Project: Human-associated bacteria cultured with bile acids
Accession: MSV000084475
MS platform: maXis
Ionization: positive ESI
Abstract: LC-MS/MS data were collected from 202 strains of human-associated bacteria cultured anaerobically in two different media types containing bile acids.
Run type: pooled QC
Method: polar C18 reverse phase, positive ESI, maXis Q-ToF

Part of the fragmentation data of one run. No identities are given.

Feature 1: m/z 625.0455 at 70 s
m/z:622.0294 | I:1000
m/z:623.0318 | I:179
m/z:540.0062 | I:169
m/z:477.9900 | I:54
m/z:558.0137 | I:43
m/z:393.9722 | I:38
m/z:455.9870 | I:35
m/z:475.9964 | I:29
m/z:413.9772 | I:28
m/z:541.0042 | I:26

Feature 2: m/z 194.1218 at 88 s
m/z:135.0440 | I:1000
m/z:194.1218 | I:228
m/z:107.0479 | I:200
m/z:154.9413 | I:99
m/z:108.0525 | I:77
m/z:142.0379 | I:71
m/z:90.0434 | I:70
m/z:136.9317 | I:63
m/z:170.9393 | I:60
m/z:84.9591 | I:57

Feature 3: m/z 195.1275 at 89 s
m/z:135.0441 | I:1000
m/z:107.0484 | I:742
m/z:136.9303 | I:212
m/z:136.0471 | I:151
m/z:108.0512 | I:101
m/z:118.9189 | I:78
m/z:85.0056 | I:76
m/z:171.9772 | I:72
m/z:174.9790 | I:72
m/z:83.9313 | I:71

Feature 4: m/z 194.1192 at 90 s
m/z:135.0449 | I:1000
m/z:107.0485 | I:969
m/z:194.1207 | I:148
m/z:170.9165 | I:119
m/z:168.9264 | I:112
m/z:132.9703 | I:110
m/z:125.0371 | I:91
m/z:107.9483 | I:79
m/z:170.9939 | I:79
m/z:133.0668 | I:73

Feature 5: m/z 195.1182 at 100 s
m/z:135.0444 | I:1000
m/z:107.0484 | I:493
m/z:136.0493 | I:144
m/z:84.9597 | I:136
m/z:151.9748 | I:78
m/z:168.9307 | I:77
m/z:154.9402 | I:67
m/z:108.0507 | I:66
m/z:110.0070 | I:62
m/z:133.8996 | I:62

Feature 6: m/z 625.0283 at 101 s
m/z:622.0284 | I:1000
m/z:623.0298 | I:204
m/z:540.0081 | I:138
m/z:477.9885 | I:59
m/z:558.0143 | I:36
m/z:393.9686 | I:32
m/z:455.9895 | I:25
m/z:413.9780 | I:23
m/z:475.9961 | I:22
m/z:541.0141 | I:20

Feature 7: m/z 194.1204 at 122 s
m/z:135.0448 | I:1000
m/z:107.0489 | I:676
m/z:118.9226 | I:194
m/z:136.0479 | I:146
m/z:84.9583 | I:124
m/z:134.9223 | I:122
m/z:169.0770 | I:101
m/z:81.9458 | I:91
m/z:152.9580 | I:82
m/z:97.9690 | I:71

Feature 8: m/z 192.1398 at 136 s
m/z:135.0448 | I:1000
m/z:107.0486 | I:398
m/z:108.0535 | I:283
m/z:98.9862 | I:116
m/z:136.0467 | I:109
m/z:118.9260 | I:91
m/z:105.0719 | I:78
m/z:127.9371 | I:75
m/z:175.0490 | I:74
m/z:121.9571 | I:71

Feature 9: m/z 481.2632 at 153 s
m/z:481.2655 | I:1000
m/z:290.8458 | I:165
m/z:295.1941 | I:149
m/z:390.7600 | I:114
m/z:145.0799 | I:109
m/z:85.0269 | I:103
m/z:298.9899 | I:103
m/z:465.1044 | I:103
m/z:237.1245 | I:101
m/z:250.8767 | I:101

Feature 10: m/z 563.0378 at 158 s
m/z:293.0137 | I:1000
m/z:156.0132 | I:245
m/z:363.0095 | I:186
m/z:344.9992 | I:126
m/z:271.0319 | I:121
m/z:294.0187 | I:119
m/z:295.0146 | I:92
m/z:279.0932 | I:64
m/z:308.9778 | I:62
m/z:108.0436 | I:59

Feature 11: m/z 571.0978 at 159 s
m/z:301.0735 | I:1000
m/z:302.0764 | I:155
m/z:293.0136 | I:131
m/z:303.0709 | I:31
m/z:226.0281 | I:29
m/z:279.0919 | I:22
m/z:294.0163 | I:18
m/z:295.0125 | I:17
m/z:319.0850 | I:14
m/z:146.0678 | I:14

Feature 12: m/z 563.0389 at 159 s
m/z:293.0134 | I:1000
m/z:344.9986 | I:251
m/z:156.0128 | I:240
m/z:363.0090 | I:219
m/z:279.0915 | I:213
m/z:326.9916 | I:206
m/z:294.0166 | I:190
m/z:108.0438 | I:178
m/z:308.9811 | I:106
m/z:204.0459 | I:95

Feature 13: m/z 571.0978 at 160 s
m/z:301.0735 | I:1000
m/z:302.0765 | I:160
m/z:293.0140 | I:111
m/z:279.0917 | I:60
m/z:303.0720 | I:45
m/z:363.0103 | I:33
m/z:294.0183 | I:26
m/z:146.0684 | I:21
m/z:345.0029 | I:21
m/z:204.0451 | I:18

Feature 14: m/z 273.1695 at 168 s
m/z:156.0121 | I:1000
m/z:108.0421 | I:904
m/z:92.0524 | I:748
m/z:225.8969 | I:467
m/z:261.0472 | I:415
m/z:99.9838 | I:400
m/z:202.9477 | I:385
m/z:149.0952 | I:370
m/z:213.7899 | I:363
m/z:248.0225 | I:348

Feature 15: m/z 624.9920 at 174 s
m/z:622.0281 | I:1000
m/z:623.0323 | I:162
m/z:540.0073 | I:150
m/z:477.9886 | I:56
m/z:558.0200 | I:43
m/z:475.9948 | I:40
m/z:455.9893 | I:38
m/z:393.9692 | I:36
m/z:415.9696 | I:32
m/z:541.0104 | I:28

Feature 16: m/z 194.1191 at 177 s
m/z:135.0451 | I:1000
m/z:107.0479 | I:294
m/z:150.9383 | I:134
m/z:168.9360 | I:85
m/z:186.9352 | I:85
m/z:146.0325 | I:75
m/z:110.0600 | I:72
m/z:125.0738 | I:63
m/z:127.0386 | I:59
m/z:106.0738 | I:56

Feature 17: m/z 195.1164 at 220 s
m/z:135.0444 | I:1000
m/z:107.0485 | I:753
m/z:153.1161 | I:105
m/z:113.9909 | I:86
m/z:136.0472 | I:84
m/z:174.9718 | I:78
m/z:174.9011 | I:75
m/z:137.0620 | I:70
m/z:112.0397 | I:61
m/z:119.9544 | I:61

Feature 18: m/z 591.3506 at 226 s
m/z:278.1908 | I:1000
m/z:279.1953 | I:208
m/z:233.1321 | I:160
m/z:105.0683 | I:36
m/z:117.0690 | I:31
m/z:191.0858 | I:30
m/z:91.0541 | I:29
m/z:234.1378 | I:25
m/z:280.1956 | I:20
m/z:155.0864 | I:15

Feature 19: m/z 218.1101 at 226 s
m/z:218.1097 | I:1000
m/z:203.0855 | I:917
m/z:215.0883 | I:447
m/z:202.0812 | I:389
m/z:216.0918 | I:259
m/z:160.9255 | I:108
m/z:92.9026 | I:106
m/z:81.0666 | I:99
m/z:179.0054 | I:97
m/z:133.9295 | I:93

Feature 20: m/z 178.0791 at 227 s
m/z:178.0794 | I:1000
m/z:118.9201 | I:132
m/z:83.0193 | I:88
m/z:124.9915 | I:85
m/z:136.0528 | I:73
m/z:107.0642 | I:71
m/z:132.9425 | I:64
m/z:154.9441 | I:63
m/z:169.0709 | I:61
m/z:91.0535 | I:57

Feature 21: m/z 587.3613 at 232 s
m/z:233.1353 | I:1000
m/z:294.1878 | I:784
m/z:91.0518 | I:369
m/z:234.1326 | I:221
m/z:218.1095 | I:218
m/z:105.0689 | I:213
m/z:117.0675 | I:201
m/z:364.7706 | I:170
m/z:286.0243 | I:141
m/z:191.0822 | I:139

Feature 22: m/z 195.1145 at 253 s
m/z:135.0434 | I:1000
m/z:107.0487 | I:673
m/z:136.0462 | I:217
m/z:108.0514 | I:108
m/z:82.9315 | I:78
m/z:170.9431 | I:74
m/z:82.0633 | I:70
m/z:117.0298 | I:64
m/z:90.9970 | I:62
m/z:116.9339 | I:60

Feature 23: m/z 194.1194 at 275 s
m/z:135.0442 | I:1000
m/z:107.0486 | I:469
m/z:131.9187 | I:140
m/z:114.9556 | I:79
m/z:135.0110 | I:79
m/z:149.9305 | I:77
m/z:83.9332 | I:72
m/z:167.0252 | I:72
m/z:86.9891 | I:66
m/z:133.0189 | I:66

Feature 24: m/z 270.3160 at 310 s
m/z:186.2224 | I:1000
m/z:270.3121 | I:564
m/z:102.1254 | I:160
m/z:113.9893 | I:132
m/z:210.9247 | I:114
m/z:185.2183 | I:110
m/z:213.0983 | I:102
m/z:259.1064 | I:98
m/z:116.9808 | I:94
m/z:222.9416 | I:90

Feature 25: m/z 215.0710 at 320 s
m/z:149.9413 | I:1000
m/z:212.1091 | I:807
m/z:133.9270 | I:772
m/z:190.0498 | I:710
m/z:84.9998 | I:503
m/z:184.1090 | I:469
m/z:144.9884 | I:372
m/z:95.0860 | I:365
m/z:199.0546 | I:352
m/z:84.9572 | I:310

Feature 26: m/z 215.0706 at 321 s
m/z:212.1074 | I:1000
m/z:184.1124 | I:939
m/z:84.9948 | I:716
m/z:113.9640 | I:661
m/z:103.0056 | I:630
m/z:131.9310 | I:397
m/z:151.9433 | I:269
m/z:204.0691 | I:266
m/z:84.9599 | I:260
m/z:90.9020 | I:251

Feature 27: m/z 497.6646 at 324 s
m/z:341.0998 | I:1000
m/z:268.0973 | I:839
m/z:342.1000 | I:257
m/z:370.0738 | I:251
m/z:327.0827 | I:237
m/z:386.0678 | I:176
m/z:269.1018 | I:120
m/z:371.0762 | I:103
m/z:328.0850 | I:95
m/z:340.1010 | I:92

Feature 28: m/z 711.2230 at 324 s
m/z:416.1025 | I:1000
m/z:398.0917 | I:743
m/z:417.1054 | I:200
m/z:336.1213 | I:184
m/z:399.0946 | I:157
m/z:337.1247 | I:75
m/z:418.1075 | I:38
m/z:388.0728 | I:33
m/z:400.0944 | I:28
m/z:434.1100 | I:23

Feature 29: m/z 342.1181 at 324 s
m/z:268.0974 | I:1000
m/z:342.1183 | I:238
m/z:328.1027 | I:111
m/z:269.1003 | I:105
m/z:314.0883 | I:79
m/z:212.1078 | I:71
m/z:334.0988 | I:56
m/z:316.0830 | I:40
m/z:305.0800 | I:34
m/z:333.1077 | I:34

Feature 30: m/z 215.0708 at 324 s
m/z:131.9295 | I:1000
m/z:184.1098 | I:945
m/z:103.0064 | I:880
m/z:90.9022 | I:792
m/z:84.9954 | I:623
m/z:212.1031 | I:530
m/z:199.0583 | I:333
m/z:112.0795 | I:317
m/z:162.0903 | I:306
m/z:197.0583 | I:306

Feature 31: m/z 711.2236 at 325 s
m/z:416.1013 | I:1000
m/z:398.0904 | I:658
m/z:417.1048 | I:218
m/z:399.0929 | I:98
m/z:336.1203 | I:81
m/z:711.2200 | I:47
m/z:388.0710 | I:45
m/z:418.1106 | I:35
m/z:337.1273 | I:27
m/z:268.0965 | I:25

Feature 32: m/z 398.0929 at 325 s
m/z:334.0985 | I:1000
m/z:316.0865 | I:807
m/z:398.0944 | I:600
m/z:298.0731 | I:599
m/z:336.1198 | I:546
m/z:280.0671 | I:426
m/z:258.0821 | I:410
m/z:328.0898 | I:386
m/z:268.0921 | I:289
m/z:294.1020 | I:282

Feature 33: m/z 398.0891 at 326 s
m/z:316.0870 | I:1000
m/z:398.0909 | I:765
m/z:298.0722 | I:521
m/z:334.0968 | I:502
m/z:336.1284 | I:429
m/z:370.0658 | I:398
m/z:268.0971 | I:391
m/z:335.1011 | I:391
m/z:317.0858 | I:359
m/z:276.0915 | I:285

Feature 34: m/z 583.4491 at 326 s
m/z:270.3158 | I:1000
m/z:271.3178 | I:254
m/z:336.1186 | I:171
m/z:268.1130 | I:61
m/z:395.9291 | I:48
m/z:399.3139 | I:48
m/z:385.0616 | I:45
m/z:254.8580 | I:37
m/z:477.1271 | I:35
m/z:87.0562 | I:35

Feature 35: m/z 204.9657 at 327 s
m/z:184.1108 | I:1000
m/z:84.9970 | I:257
m/z:120.9125 | I:112
m/z:124.0399 | I:110
m/z:183.1010 | I:108
m/z:118.9242 | I:105
m/z:136.9528 | I:101
m/z:185.0834 | I:101
m/z:189.9583 | I:101
m/z:98.9849 | I:97

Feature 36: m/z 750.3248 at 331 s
m/z:336.1196 | I:1000
m/z:437.1940 | I:229
m/z:337.1268 | I:160
m/z:338.1332 | I:87
m/z:624.8276 | I:67
m/z:82.9431 | I:65
m/z:672.9343 | I:61
m/z:655.3345 | I:59
m/z:266.9718 | I:56
m/z:477.4406 | I:54

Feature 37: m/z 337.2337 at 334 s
m/z:337.2374 | I:1000
m/z:308.0883 | I:705
m/z:178.9338 | I:400
m/z:83.0466 | I:257
m/z:292.0447 | I:252
m/z:335.1435 | I:252
m/z:197.0437 | I:224
m/z:96.0772 | I:219
m/z:213.8596 | I:214
m/z:242.9640 | I:210

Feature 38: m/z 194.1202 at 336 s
m/z:135.0443 | I:1000
m/z:107.0476 | I:481
m/z:160.9193 | I:177
m/z:136.0463 | I:114
m/z:118.0465 | I:86
m/z:167.0055 | I:80
m/z:88.9445 | I:77
m/z:117.9315 | I:70
m/z:95.0482 | I:64
m/z:101.9392 | I:61

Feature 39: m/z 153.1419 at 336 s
m/z:153.1388 | I:1000
m/z:125.1129 | I:182
m/z:119.0545 | I:98
m/z:97.0791 | I:97
m/z:96.0798 | I:91
m/z:94.0614 | I:78
m/z:98.0638 | I:71
m/z:95.0610 | I:67
m/z:128.0614 | I:55
m/z:149.0252 | I:55

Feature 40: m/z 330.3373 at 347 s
m/z:330.3410 | I:1000
m/z:262.0858 | I:148
m/z:313.3345 | I:139
m/z:143.8846 | I:125
m/z:283.0791 | I:123
m/z:84.9356 | I:121
m/z:227.0719 | I:114
m/z:170.9419 | I:111
m/z:232.9286 | I:111
m/z:252.9505 | I:111

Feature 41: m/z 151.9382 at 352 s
m/z:111.0902 | I:1000
m/z:96.0785 | I:881
m/z:135.0301 | I:595
m/z:95.0455 | I:571
m/z:140.9493 | I:381

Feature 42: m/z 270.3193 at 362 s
m/z:270.3182 | I:1000
m/z:268.1138 | I:171
m/z:186.2201 | I:169
m/z:157.0213 | I:126
m/z:153.0577 | I:122
m/z:84.9604 | I:98
m/z:170.9073 | I:98
m/z:222.1379 | I:96
m/z:210.0728 | I:89
m/z:133.9248 | I:87

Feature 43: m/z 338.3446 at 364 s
m/z:336.1218 | I:1000
m/z:130.9376 | I:161
m/z:288.9409 | I:150
m/z:88.0766 | I:132
m/z:294.8554 | I:132
m/z:113.9683 | I:108
m/z:126.0949 | I:108
m/z:104.9817 | I:105
m/z:106.9600 | I:105
m/z:131.0003 | I:105

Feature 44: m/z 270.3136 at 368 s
m/z:270.3159 | I:1000
m/z:187.2247 | I:165
m/z:206.9299 | I:85
m/z:268.1050 | I:83
m/z:148.9513 | I:80
m/z:186.2218 | I:73
m/z:225.8421 | I:72
m/z:249.9249 | I:69
m/z:90.9442 | I:66
m/z:117.9993 | I:57

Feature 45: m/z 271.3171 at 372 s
m/z:186.2191 | I:1000
m/z:271.3210 | I:512
m/z:198.9411 | I:179
m/z:85.1069 | I:169
m/z:187.1155 | I:163
m/z:127.0764 | I:147
m/z:134.9288 | I:143
m/z:118.0760 | I:140
m/z:208.8836 | I:130
m/z:255.1548 | I:130

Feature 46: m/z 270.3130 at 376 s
m/z:270.3160 | I:1000
m/z:186.2212 | I:231
m/z:236.8916 | I:55
m/z:135.1152 | I:51
m/z:261.1009 | I:50
m/z:98.9603 | I:48
m/z:97.0645 | I:46
m/z:92.0506 | I:43
m/z:102.1255 | I:37
m/z:160.8770 | I:37

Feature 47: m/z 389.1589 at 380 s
m/z:247.0456 | I:1000
m/z:229.0356 | I:464
m/z:287.0566 | I:449
m/z:211.0255 | I:393
m/z:91.0546 | I:375
m/z:323.0770 | I:265
m/z:305.0681 | I:229
m/z:306.0663 | I:161
m/z:288.0547 | I:160
m/z:248.0435 | I:135

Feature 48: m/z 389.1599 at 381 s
m/z:247.0445 | I:1000
m/z:211.0247 | I:731
m/z:287.0566 | I:472
m/z:323.0757 | I:468
m/z:229.0342 | I:419
m/z:305.0664 | I:278
m/z:249.0489 | I:199
m/z:91.0545 | I:167
m/z:288.9741 | I:146
m/z:288.0610 | I:144

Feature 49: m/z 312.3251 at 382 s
m/z:312.3297 | I:1000
m/z:268.0963 | I:381
m/z:102.0835 | I:100
m/z:229.0306 | I:98
m/z:270.8643 | I:98
m/z:210.1243 | I:88
m/z:212.1115 | I:84
m/z:260.8621 | I:84
m/z:268.0648 | I:84
m/z:186.1847 | I:73

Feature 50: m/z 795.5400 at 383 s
m/z:538.5198 | I:1000
m/z:795.5381 | I:806
m/z:539.5284 | I:424
m/z:184.0755 | I:276
m/z:324.8134 | I:93
m/z:117.9578 | I:91
m/z:775.2603 | I:84
m/z:115.9668 | I:72
m/z:482.2072 | I:72
m/z:401.0624 | I:70

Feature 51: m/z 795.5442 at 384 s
m/z:795.5458 | I:1000
m/z:538.5219 | I:881
m/z:184.0715 | I:233
m/z:539.5211 | I:228
m/z:406.8073 | I:112
m/z:422.0525 | I:98
m/z:520.9517 | I:93
m/z:519.2931 | I:90
m/z:173.0211 | I:87
m/z:253.8938 | I:78

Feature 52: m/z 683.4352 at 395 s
m/z:683.4372 | I:1000
m/z:162.9098 | I:88
m/z:527.2123 | I:76
m/z:480.2569 | I:67
m/z:118.0820 | I:66
m/z:521.7018 | I:64
m/z:356.3579 | I:62
m/z:408.8705 | I:62
m/z:169.1249 | I:59
m/z:542.3331 | I:57

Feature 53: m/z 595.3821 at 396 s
m/z:595.3766 | I:1000
m/z:200.9487 | I:108
m/z:301.1411 | I:72
m/z:277.1403 | I:69
m/z:213.0587 | I:65
m/z:593.5448 | I:63
m/z:184.0681 | I:60
m/z:213.1111 | I:60
m/z:584.3171 | I:60
m/z:99.0804 | I:59

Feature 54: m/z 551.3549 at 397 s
m/z:551.3608 | I:1000
m/z:80.9473 | I:115
m/z:90.9776 | I:83
m/z:184.9857 | I:83
m/z:548.4931 | I:77
m/z:548.2553 | I:73
m/z:297.2535 | I:67
m/z:218.0596 | I:63
m/z:253.2746 | I:63
m/z:260.8415 | I:63

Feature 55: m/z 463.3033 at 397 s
m/z:463.3026 | I:1000
m/z:184.0719 | I:374
m/z:185.0726 | I:218
m/z:158.9687 | I:180
m/z:363.2361 | I:148
m/z:302.7980 | I:135
m/z:224.1228 | I:130
m/z:194.9494 | I:128
m/z:208.0354 | I:118
m/z:294.1808 | I:118

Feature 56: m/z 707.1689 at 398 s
m/z:184.0722 | I:1000
m/z:707.1683 | I:468
m/z:185.0788 | I:185
m/z:334.9590 | I:126
m/z:364.8532 | I:121
m/z:607.0789 | I:94
m/z:216.9192 | I:88
m/z:226.9553 | I:78
m/z:429.1348 | I:78
m/z:634.2514 | I:73

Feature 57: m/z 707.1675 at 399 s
m/z:184.0759 | I:1000
m/z:707.1660 | I:535
m/z:437.1927 | I:85
m/z:510.7181 | I:82
m/z:280.9841 | I:76
m/z:223.0648 | I:72
m/z:314.2798 | I:70
m/z:356.0695 | I:70
m/z:299.3010 | I:66
m/z:369.2207 | I:66

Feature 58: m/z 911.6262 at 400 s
m/z:911.6314 | I:1000
m/z:794.6002 | I:282
m/z:268.0049 | I:195
m/z:305.9792 | I:146
m/z:443.1407 | I:133
m/z:909.7144 | I:120
m/z:433.2186 | I:117
m/z:748.6254 | I:113
m/z:569.2681 | I:106
m/z:711.1857 | I:106

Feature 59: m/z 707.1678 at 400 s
m/z:707.1705 | I:1000
m/z:184.0762 | I:544
m/z:86.0955 | I:102
m/z:268.9995 | I:92
m/z:223.0640 | I:72
m/z:356.0812 | I:65
m/z:252.8729 | I:50
m/z:436.8297 | I:49
m/z:317.2164 | I:45
m/z:445.3161 | I:45

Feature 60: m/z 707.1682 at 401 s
m/z:707.1688 | I:1000
m/z:184.0737 | I:299
m/z:282.0515 | I:34
m/z:343.1890 | I:30
m/z:360.0300 | I:27
m/z:300.0564 | I:25
m/z:93.0557 | I:24
m/z:367.1932 | I:23
m/z:344.0232 | I:21
m/z:301.0710 | I:20

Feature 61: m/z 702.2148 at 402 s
m/z:184.0736 | I:1000
m/z:355.0694 | I:248
m/z:299.0602 | I:224
m/z:285.0110 | I:144
m/z:281.0549 | I:137
m/z:223.0659 | I:133
m/z:371.1028 | I:115
m/z:429.0854 | I:112
m/z:356.0691 | I:109
m/z:359.0377 | I:96

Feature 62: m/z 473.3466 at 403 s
m/z:473.3414 | I:1000
m/z:174.9995 | I:104
m/z:471.3492 | I:98
m/z:308.0034 | I:89
m/z:459.1935 | I:78
m/z:370.8826 | I:76
m/z:294.0793 | I:75
m/z:362.2347 | I:66
m/z:189.0491 | I:65
m/z:142.9619 | I:63

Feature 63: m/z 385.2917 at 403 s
m/z:385.2931 | I:1000
m/z:184.8954 | I:117
m/z:239.0901 | I:102
m/z:221.9193 | I:88
m/z:133.9311 | I:86
m/z:149.0913 | I:86
m/z:247.8972 | I:82
m/z:82.0737 | I:79
m/z:189.0961 | I:79
m/z:338.3398 | I:72

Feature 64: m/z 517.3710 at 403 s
m/z:517.3737 | I:1000
m/z:300.0746 | I:147
m/z:341.1732 | I:133
m/z:457.2665 | I:133
m/z:143.0095 | I:104
m/z:265.0433 | I:92
m/z:268.8171 | I:92
m/z:365.1711 | I:92
m/z:208.0059 | I:88
m/z:250.9440 | I:82

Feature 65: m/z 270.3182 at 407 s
m/z:270.3151 | I:1000
m/z:186.2212 | I:358
m/z:102.1273 | I:96
m/z:111.1205 | I:46
m/z:233.9005 | I:35
m/z:192.0118 | I:34
m/z:254.2452 | I:34
m/z:240.1486 | I:33
m/z:213.1224 | I:32
m/z:96.0444 | I:31

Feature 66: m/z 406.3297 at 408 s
m/z:406.3293 | I:1000
m/z:184.0774 | I:152
m/z:149.0269 | I:120
m/z:149.1281 | I:98
m/z:288.8628 | I:93
m/z:316.9114 | I:90
m/z:123.1243 | I:85
m/z:168.9938 | I:85
m/z:186.0566 | I:85
m/z:125.0010 | I:74

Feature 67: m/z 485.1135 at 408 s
m/z:485.1109 | I:1000
m/z:184.0741 | I:157
m/z:90.9766 | I:149
m/z:242.8496 | I:125
m/z:227.0861 | I:104
m/z:233.1922 | I:103
m/z:128.9546 | I:97
m/z:213.0530 | I:97
m/z:429.3224 | I:93
m/z:327.1681 | I:88

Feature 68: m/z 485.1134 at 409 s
m/z:485.1176 | I:1000
m/z:90.9774 | I:222
m/z:300.0623 | I:189
m/z:153.0387 | I:162
m/z:284.0410 | I:151
m/z:83.0603 | I:138
m/z:315.1591 | I:138
m/z:483.5042 | I:132
m/z:228.2271 | I:130
m/z:172.0836 | I:119

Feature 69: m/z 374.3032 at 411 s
m/z:374.3056 | I:1000
m/z:336.1242 | I:112
m/z:191.0295 | I:106
m/z:205.0829 | I:106
m/z:355.1819 | I:96
m/z:184.0727 | I:92
m/z:93.0708 | I:90
m/z:317.1387 | I:90
m/z:252.0220 | I:86
m/z:107.0865 | I:74

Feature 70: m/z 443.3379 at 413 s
m/z:443.3335 | I:1000
m/z:319.1491 | I:117
m/z:172.0178 | I:101
m/z:383.2174 | I:96
m/z:175.0221 | I:94
m/z:207.0220 | I:92
m/z:208.8914 | I:88
m/z:121.9639 | I:83
m/z:112.8720 | I:81
m/z:212.0353 | I:79

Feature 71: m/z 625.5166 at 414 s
m/z:622.0280 | I:1000
m/z:623.0299 | I:240
m/z:540.0062 | I:114
m/z:477.9887 | I:88
m/z:311.2954 | I:60
m/z:393.9699 | I:58
m/z:558.0225 | I:44
m/z:341.2415 | I:43
m/z:623.2259 | I:37
m/z:270.2048 | I:36

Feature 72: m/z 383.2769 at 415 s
m/z:383.2777 | I:1000
m/z:184.8876 | I:101
m/z:89.9416 | I:86
m/z:307.1714 | I:74
m/z:180.9214 | I:72
m/z:253.2920 | I:62
m/z:80.9499 | I:60
m/z:228.1517 | I:59
m/z:198.0768 | I:56
m/z:86.0620 | I:55

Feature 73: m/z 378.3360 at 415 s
m/z:378.3369 | I:1000
m/z:127.9422 | I:145
m/z:140.9798 | I:130
m/z:226.9665 | I:127
m/z:80.9514 | I:122
m/z:184.0732 | I:117
m/z:290.8498 | I:110
m/z:81.0703 | I:107
m/z:231.1356 | I:107
m/z:125.0563 | I:102

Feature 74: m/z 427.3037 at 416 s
m/z:427.3049 | I:1000
m/z:425.2914 | I:715
m/z:184.8884 | I:186
m/z:184.0755 | I:137
m/z:158.9636 | I:91
m/z:167.1048 | I:87
m/z:231.0531 | I:84
m/z:315.1147 | I:78
m/z:389.1742 | I:75
m/z:171.0118 | I:70

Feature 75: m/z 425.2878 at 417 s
m/z:425.2909 | I:1000
m/z:179.1539 | I:78
m/z:140.0683 | I:56
m/z:267.0840 | I:56
m/z:168.0577 | I:55
m/z:279.9694 | I:55
m/z:205.9848 | I:53
m/z:139.9546 | I:52
m/z:180.0415 | I:52
m/z:336.7863 | I:52

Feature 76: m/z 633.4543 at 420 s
m/z:633.4550 | I:1000
m/z:226.9552 | I:163
m/z:291.9050 | I:114
m/z:273.8563 | I:101
m/z:189.0549 | I:98
m/z:587.2210 | I:84
m/z:255.1840 | I:81
m/z:294.8634 | I:75
m/z:282.2755 | I:72
m/z:413.3348 | I:72

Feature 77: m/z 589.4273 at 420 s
m/z:589.4313 | I:1000
m/z:226.9543 | I:92
m/z:125.0587 | I:74
m/z:250.1754 | I:66
m/z:224.8786 | I:55
m/z:111.1157 | I:50
m/z:268.2971 | I:50
m/z:464.3170 | I:50
m/z:587.4208 | I:50
m/z:132.9887 | I:48

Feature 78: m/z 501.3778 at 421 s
m/z:501.3761 | I:1000
m/z:90.9772 | I:123
m/z:158.9655 | I:96
m/z:240.2359 | I:73
m/z:184.8891 | I:59
m/z:285.8131 | I:29
m/z:301.2066 | I:28
m/z:83.0585 | I:26
m/z:315.8503 | I:26
m/z:109.1092 | I:25

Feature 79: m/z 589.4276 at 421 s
m/z:589.4260 | I:1000
m/z:252.8777 | I:169
m/z:115.9652 | I:116
m/z:90.9778 | I:106
m/z:150.9396 | I:99
m/z:291.1574 | I:93
m/z:190.9268 | I:89
m/z:439.1114 | I:84
m/z:242.8467 | I:83
m/z:184.8860 | I:81

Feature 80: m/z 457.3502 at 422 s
m/z:457.3494 | I:1000
m/z:184.8881 | I:176
m/z:184.0758 | I:58
m/z:184.9803 | I:46
m/z:152.1487 | I:39
m/z:301.1285 | I:36
m/z:184.1796 | I:36
m/z:416.3018 | I:36
m/z:374.9505 | I:33
m/z:99.0784 | I:33

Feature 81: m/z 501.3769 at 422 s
m/z:501.3786 | I:1000
m/z:184.8875 | I:224
m/z:240.2305 | I:122
m/z:226.9565 | I:105
m/z:141.0771 | I:70
m/z:284.8327 | I:69
m/z:124.0519 | I:68
m/z:252.8682 | I:65
m/z:217.0804 | I:64
m/z:379.1767 | I:62
